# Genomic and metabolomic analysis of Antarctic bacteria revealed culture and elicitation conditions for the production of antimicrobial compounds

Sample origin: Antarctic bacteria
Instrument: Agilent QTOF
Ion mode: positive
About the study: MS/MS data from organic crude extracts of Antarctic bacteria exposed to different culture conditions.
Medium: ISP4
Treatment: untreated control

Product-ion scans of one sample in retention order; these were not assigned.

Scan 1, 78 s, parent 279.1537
221.0604 100
109.0144 27
223.0757 25
222.0597 17
134.0502 11
165.0486 8
167.0599 7
261.0276 5
237.0620 4

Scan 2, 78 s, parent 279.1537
221.0603 100
122.9943 15
223.0708 11
222.0615 10
139.0239 5
265.9704 4
165.0217 4

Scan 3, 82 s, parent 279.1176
223.0754 100
191.0464 55
221.0591 36
262.1252 29
222.0644 25
189.0216 20
163.0267 16
223.0351 14
110.9540 14
109.0308 12
187.0531 11
233.0503 11
224.0806 10
123.0292 8
217.0614 8
122.9924 8
183.0548 8
181.0202 7
192.0547 5
221.2337 5
165.0347 5
215.0486 4

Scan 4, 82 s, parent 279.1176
122.0084 100
200.9952 98
94.0135 89
161.0356 76
147.0266 49
149.0325 32
64.9944 31
206.0272 30
91.0062 29
262.1214 28
150.0345 27
179.0756 26
130.0132 25
146.9915 24
97.0174 22
80.9860 22
147.0607 22
236.1113 21
264.1415 20
247.8299 20
191.0238 18
218.0255 16
104.0558 16
234.1293 10
178.0404 9
135.0282 8

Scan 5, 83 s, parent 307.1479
59.0070 100
221.0615 69
221.0982 67
249.0519 65
117.0388 59
222.0654 59
251.0362 52
251.0708 50
193.0236 41
252.0673 39
78.9313 31
122.9643 30
177.0375 29
103.9180 28
249.0867 25
105.0245 25
233.0589 24
235.0744 22
179.0482 21
294.1834 21
99.0334 18
107.0352 18
175.0787 18
249.1436 16
289.0941 15
144.1675 15
161.0743 15
248.0836 15

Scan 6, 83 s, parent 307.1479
59.0090 100
80.0029 60
248.1035 54
136.0228 53
161.0472 47
183.0358 43
204.0225 38
216.0341 36
91.0036 35
133.0469 34
205.0654 34
219.0586 33
207.0862 31
105.9784 29
145.0466 27
139.0264 24
178.0037 19
204.1203 14
235.0105 13
221.0539 13
93.0367 13
55.0137 12
123.9916 11
181.0243 11
112.9388 10
135.0159 9
149.0107 8
72.0362 8

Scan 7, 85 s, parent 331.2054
331.2063 100
186.0478 9
285.0642 7
314.1946 6
289.1304 5
267.1287 3
229.9756 2
278.0547 2
113.0589 2
222.0194 2
329.2737 2
272.1590 2
313.1671 1
316.1641 1

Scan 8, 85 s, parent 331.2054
331.2070 100
123.0770 13
316.1655 11
169.0741 11
277.1352 11
93.0665 10
314.2155 8
161.0951 8
125.0184 8
260.1306 7
189.0936 7
234.1470 7
267.1230 6
257.1152 5
233.0754 5
194.0988 4
249.1449 4
274.0623 4
164.1024 4
276.1156 4
229.1014 3
245.1311 3
196.0913 3
272.2447 3
288.2257 2
122.0898 2
147.1116 2
151.1082 2

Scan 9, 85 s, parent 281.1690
223.1299 100
281.1717 32
165.0878 20
81.0681 19
211.1094 17
266.9955 16
96.0522 15
224.1352 14
177.1119 13
119.0554 11
111.0420 10
101.0761 10
263.1701 10
69.0677 9
82.0697 9
266.1549 9
119.0821 8
147.1132 8
235.1955 7
264.9119 7
140.0629 7
70.9566 7
181.0677 6
135.0827 6
161.1304 6
83.0067 6
171.0496 5
125.0745 5

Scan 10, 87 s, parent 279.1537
223.0768 100
221.0620 44
222.0585 23
224.0769 15
162.9961 10
124.9680 9
123.0262 8
261.9990 8
150.0151 7
69.0250 7
165.0320 7
183.0337 6
263.9849 6
270.0146 5
239.1002 4

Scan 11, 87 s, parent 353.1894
181.0320 100
195.0428 61
122.9897 43
295.0972 24
223.0366 20
137.0041 19
235.0739 18
239.0151 11
179.0527 10
239.0636 9
212.9394 9
212.9664 7
203.0305 7
240.0719 6
225.0411 5
113.0069 5
296.1000 5
221.0594 5
253.0824 5
299.1001 5
138.0141 5
82.8956 5
256.9875 5
217.0715 5
95.0375 4
293.1161 4
105.0201 4
123.9956 4

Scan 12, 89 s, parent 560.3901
560.3960 100
398.3422 1

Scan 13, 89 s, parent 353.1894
353.1913 100
195.0982 15
181.0815 9
169.0920 4
221.1259 3
253.1427 3
123.0385 3
295.1459 3
309.1075 3
164.1032 3
221.1076 3
241.0875 3
263.1480 2
236.1310 2
124.0413 2
125.0446 2
279.1630 2
235.1255 2
163.1474 2
243.1047 2
251.1223 1
293.1613 1
182.0850 1
179.1013 1
296.1544 1
137.0628 1
267.9937 1
215.1120 1

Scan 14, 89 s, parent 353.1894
181.0829 100
353.1902 76
123.0405 55
195.0964 43
138.0658 31
182.0816 25
147.0771 24
295.1529 23
137.0561 20
133.0861 16
295.1815 16
298.1616 15
100.0781 14
136.9991 14
222.1111 14
308.0859 13
55.0170 13
193.1179 12
221.1179 12
223.0923 12
296.1834 9
265.1815 8
229.1035 7
279.1519 7
293.1657 7
282.1399 6
315.3073 6
282.0940 6

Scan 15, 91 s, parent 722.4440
722.4480 100
204.1779 1

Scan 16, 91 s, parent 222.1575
222.1586 100
111.0401 7
207.1390 6
165.0823 5
166.1250 4
165.0376 4
150.0945 4
58.0632 4
179.1413 4
205.1175 3
126.1328 3
79.0264 2
204.1101 2
138.0646 2
108.0892 2
121.0973 2
112.0825 2
113.0546 1
149.0874 1

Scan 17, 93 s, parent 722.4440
722.4471 100
718.0098 1

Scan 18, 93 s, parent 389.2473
389.2471 100
375.2158 24
60.0548 21
375.1733 20
293.1801 19
275.1279 17
343.9427 17
55.0151 15
334.1679 14
137.1005 13
169.0741 13
125.0566 10
112.0848 10
259.2002 7
333.1251 6
81.0701 6
258.0908 2
276.1222 1

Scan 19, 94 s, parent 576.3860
573.5906 100
232.0828 86
158.9928 86
366.1112 56
486.7961 56
549.2617 52
573.2087 30
572.9258 29
323.7311 29

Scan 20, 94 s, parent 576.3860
150.0744 100
137.0827 45
95.0380 42
439.8149 40
96.9770 35
204.1263 34
119.0325 33
157.0488 31
114.0391 31
518.2904 25
151.0822 24
237.9515 23
419.1583 20
521.2650 19
93.0203 18
253.1553 15
544.3194 14
144.9983 11
338.2369 10
281.0858 9
573.9194 8
370.1386 8
349.8530 7
237.1573 7
465.1956 6

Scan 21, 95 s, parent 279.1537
221.0606 100
163.0187 15
223.0766 15
107.0365 11
222.0648 10
159.0683 10
177.0742 9
189.0687 8
102.0160 7
108.0399 6
193.0245 6
179.0570 6
90.9348 6
114.0452 6
207.0776 6
203.0586 6
233.9410 5
182.0522 4

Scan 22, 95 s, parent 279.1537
93.0210 100
111.0313 89
91.0075 86
81.0242 66
160.0470 58
123.0504 52
130.9637 52
55.0126 47
170.0124 47
164.0150 45
95.0016 38
82.0288 37
123.0152 32
94.0239 31
135.0042 30
198.0209 30
110.9240 29
101.9649 29
80.9892 26
263.0064 24
167.0359 21
105.0241 21
107.9726 18
159.0264 16
164.8793 15
136.9839 15
233.0568 13
181.0429 9

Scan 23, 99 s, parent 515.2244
451.1829 100
212.0392 43
453.2011 27
452.1910 24
243.0092 23
211.1125 22
474.0699 21
456.1920 18
86.0177 18
160.0053 16
337.1698 14
499.1439 14
452.4043 13
283.0526 13
291.1148 12
360.1666 11
417.0877 10
317.1311 10
122.9941 10
499.1884 8
323.1083 8
430.8656 8
499.2213 8

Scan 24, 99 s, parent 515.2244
451.1812 100
452.1875 35
453.1812 11
59.0081 7
225.0632 6
313.1050 6
141.0180 5
424.1752 4

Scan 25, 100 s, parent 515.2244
451.1828 100
366.1318 41
402.1258 39
394.1651 31
213.0159 28
324.1249 26
338.1328 24
407.1520 23
452.2052 23
381.1653 21
59.0191 19
226.0734 18
250.0118 17
395.1804 17
395.1616 17
71.0044 17
111.0346 16
132.9885 16
296.0852 16
497.3062 15
237.0502 14
423.1907 14
184.9495 14
353.1018 14
409.1811 13
244.0569 12
220.0888 12
89.0123 11

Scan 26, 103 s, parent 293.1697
235.0754 100
90.9308 67
275.1374 38
278.0831 37
278.1584 31
109.0562 29
123.0297 27
277.1607 23
96.9812 21
191.0535 20
163.0584 20
223.0740 20
219.9856 20
67.0109 19
194.0274 19
121.0513 19
158.9057 19
122.9867 17
277.0796 17
276.1422 14
236.0871 12
207.0807 12
81.0233 11
215.0860 10
259.1565 8

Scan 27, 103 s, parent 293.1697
235.0749 100
185.0730 25
236.0768 17
223.0759 16
60.9870 12
148.9937 10
85.0560 10
237.0511 10
81.0232 10
97.0215 10
79.0073 9
119.0333 9
276.1499 9
109.0121 8
231.0513 8
122.9963 8
213.0708 8
278.0203 7
277.1317 7
237.0883 7
178.0171 6
122.9618 5
138.9535 5
189.0829 5
164.0636 4
142.0363 4
233.1329 4

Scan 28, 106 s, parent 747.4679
321.1356 100
702.2390 52
212.9427 25
466.4054 21

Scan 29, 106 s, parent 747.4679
267.0916 100
177.0336 83
244.9913 75
684.4251 73
603.4085 65
702.4291 54
350.9547 42
519.1479 38
650.2439 37
566.8751 32
520.3305 30
613.6470 23
689.2135 22

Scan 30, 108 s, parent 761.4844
349.1412 100
645.3413 75
530.9938 72

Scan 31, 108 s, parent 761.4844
140.0151 100
222.0585 99
421.1044 91
644.3445 86
633.3592 78
380.1716 64
390.1003 63
291.0927 63
207.0608 59
395.1862 50
645.3296 48
282.0992 41
716.4568 40
644.3895 40

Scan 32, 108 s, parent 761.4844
716.4376 100
394.1924 97
475.2759 83
140.0154 74
645.3416 53
522.2606 45
603.3443 32
505.2269 32
744.4589 30
153.0439 27
524.0314 26
390.1856 26
304.0646 25
391.2094 24
477.2905 23
520.3140 23
476.2932 21
252.0086 21
408.2249 19
395.1927 19
458.2495 19
743.4572 19
362.1980 18
604.3546 17
408.1964 17
717.4622 17
586.3388 16
281.1012 15

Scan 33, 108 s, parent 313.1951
140.0125 100
197.1008 79
313.1920 76
137.0097 76
116.0183 73
296.1061 63
240.1017 49
259.0692 48
197.0631 44
287.0511 40
111.0658 36
140.8612 31
295.1029 29
127.0829 25
123.0342 16
298.0045 15
271.0965 9

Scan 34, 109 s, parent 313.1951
194.0643 100
158.0622 69
157.0485 60
186.0276 59
56.9928 58
251.0750 53
221.0705 47
95.0396 46
185.0429 46
286.1801 43
184.0184 42
107.0356 42
113.0028 41
208.9875 41
201.9925 41
271.0955 37
159.0252 36
122.9943 36
258.0696 36
81.0224 34
121.0549 32
273.0931 27
277.0735 26
270.1863 25
119.0357 21
207.2596 20
272.0882 18
267.1085 18

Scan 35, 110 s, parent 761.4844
70.9685 100
143.0045 65
658.9156 63
511.0430 51
290.0542 43
411.0337 37
178.9923 31
475.2717 28
758.8918 26
471.1598 21
140.0200 20
662.3068 20
376.2033 18
290.0946 18
743.4485 14
756.7555 13
491.2144 13
429.1944 12
644.3535 12
716.4564 11
758.6688 9

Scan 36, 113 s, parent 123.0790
50.9839 100
55.0139 67
52.9980 56
55.8938 46
76.9972 34
80.0059 34
105.0177 31
67.0000 31
51.9914 27
54.9769 25
68.0048 24
80.0146 18
56.0088 13
91.0070 11
64.9944 10

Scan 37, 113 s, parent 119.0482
91.0072 100
93.0226 18
64.9953 11
105.0194 8
76.9930 7
56.9909 5
92.0123 5

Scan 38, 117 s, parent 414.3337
150.1138 100
204.1633 66
382.3000 12
109.0866 11
191.1577 11
164.1265 9
157.0842 8
397.3303 8
136.1016 7
114.0791 7
151.1187 7
107.0770 6
94.0586 5
253.1775 5
197.1186 5
242.1466 5
67.0410 5
145.0835 5
171.0999 5
158.0870 5
147.1063 5
225.1496 5
205.1644 4
272.2240 4
131.0701 4

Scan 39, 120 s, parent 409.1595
109.0516 100
267.2353 94
294.1238 80
261.1486 62
122.0887 57
351.2314 35

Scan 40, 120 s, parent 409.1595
395.2243 100
275.1492 95
238.1322 83
179.0459 79
350.1852 68
123.0306 60
289.0932 59
280.1790 57
123.1010 47
84.0311 37
193.0765 28
251.1045 28
277.1569 25
230.0627 23
355.1759 22
279.1381 17
351.1794 16

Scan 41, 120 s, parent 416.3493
150.1128 100
204.1601 95
151.1159 36
398.3264 33
399.3283 25
205.1619 24
384.3051 20
186.0854 20
122.0883 19
114.0783 19
136.0977 17
126.1137 16
98.0855 16
159.0976 15
178.1470 14
239.0507 14
124.0953 14
164.1296 13
192.1504 13
72.0733 10
70.0514 9
135.1063 6
95.0708 6
145.0872 5
274.2080 5
328.2515 5
381.2347 5
121.0893 5

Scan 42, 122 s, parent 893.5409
893.5436 100
530.5306 1
875.5156 1
887.7437 1

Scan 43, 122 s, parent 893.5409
893.5440 100
362.1796 1
632.3490 1
716.4465 1
646.1595 1

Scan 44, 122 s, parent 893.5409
893.5427 100
503.2694 3
876.5217 2
875.5328 1
290.1007 1
603.3647 1
413.1616 1
716.4471 1
631.3705 1
526.2568 1
654.3566 1
816.4911 1
481.1901 1
433.0741 1
236.0813 1
545.2059 1
528.2655 1
423.2142 1
527.2714 1
762.4547 1
475.2766 1
563.2163 1
349.1742 1
833.9455 1
575.2997 1
758.4471 1
387.1006 1
717.3737 1

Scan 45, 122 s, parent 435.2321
291.0973 100
83.0379 91
247.0814 82
321.1611 73
152.9973 65
379.1962 63
221.0798 63
377.2133 59
207.0824 58
391.2227 57
379.1154 52
233.0951 48
377.1779 46
337.1071 43
375.1656 41
208.0929 40
375.1884 39
133.0534 37
277.1330 35
417.1588 32
263.0722 32
381.1945 31
72.0389 30
339.6823 30
206.1117 29
279.1503 28
323.0435 28
124.0734 28

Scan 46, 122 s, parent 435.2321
161.0446 100
56.0171 59
232.0719 41
249.1051 39
120.0323 36
196.0750 36
135.0300 35
409.1802 33
408.1899 33
407.1899 33
309.1079 32
221.0600 31
279.1033 31
195.0395 31
217.1033 31
166.0504 30
155.0143 28
363.2002 26
147.0631 24
183.0372 24
364.2007 24
72.0101 22
83.0060 21
222.0645 20
147.0147 20
378.1829 18
140.0143 18
377.1692 18

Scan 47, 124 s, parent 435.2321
318.1266 100
366.1307 78
247.0905 58
362.1816 58
279.1331 52
273.1130 48
127.0209 44
279.1052 43
319.1248 40
85.0181 38
394.1549 29
349.1413 27
140.0199 26
301.0590 23
171.0583 21
113.0098 20
179.1279 20
417.2212 17
181.0240 17
420.1720 15
267.0889 12
159.9276 11

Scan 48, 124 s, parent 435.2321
120.0304 100
57.0270 40
186.0751 35
317.1140 34
137.0413 32
72.0372 25
279.1063 22
245.1125 21
174.0722 20
101.0101 19
143.0659 18
249.0547 17
147.0691 17
122.9886 15
71.0057 15
139.0230 13
137.0788 12
113.0458 12
121.0478 11
99.0340 11
205.0268 11
189.0819 10
371.7368 8
130.0161 8
197.0677 8
222.0720 8
361.1847 7
120.9489 7

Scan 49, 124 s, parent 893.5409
893.5444 100
545.8696 5
686.3463 2
877.5148 2
618.6238 1
534.3229 1
179.9698 1
390.1892 1

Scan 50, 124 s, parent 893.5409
893.5457 100
583.2520 3
849.9409 2
131.0717 2
877.5098 2
385.0508 1
605.2962 1
526.2551 1
217.2650 1
889.4451 1
472.3086 1
605.3472 1
362.1844 1
74.9111 1
888.2078 1

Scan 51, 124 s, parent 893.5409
893.5425 100
789.4590 5
876.5276 4
877.5121 4
717.5356 3
81.0265 2
264.9687 2
512.2525 2
775.4897 2
376.2177 2
852.2197 2
71.0415 2
413.1581 2
717.4326 2
546.3383 2
762.4198 2
475.2759 2
593.3257 2
526.2552 1
199.8200 1
835.7333 1
716.4414 1
73.9594 1
520.2991 1
385.9658 1
332.0892 1
588.3496 1
887.6102 1
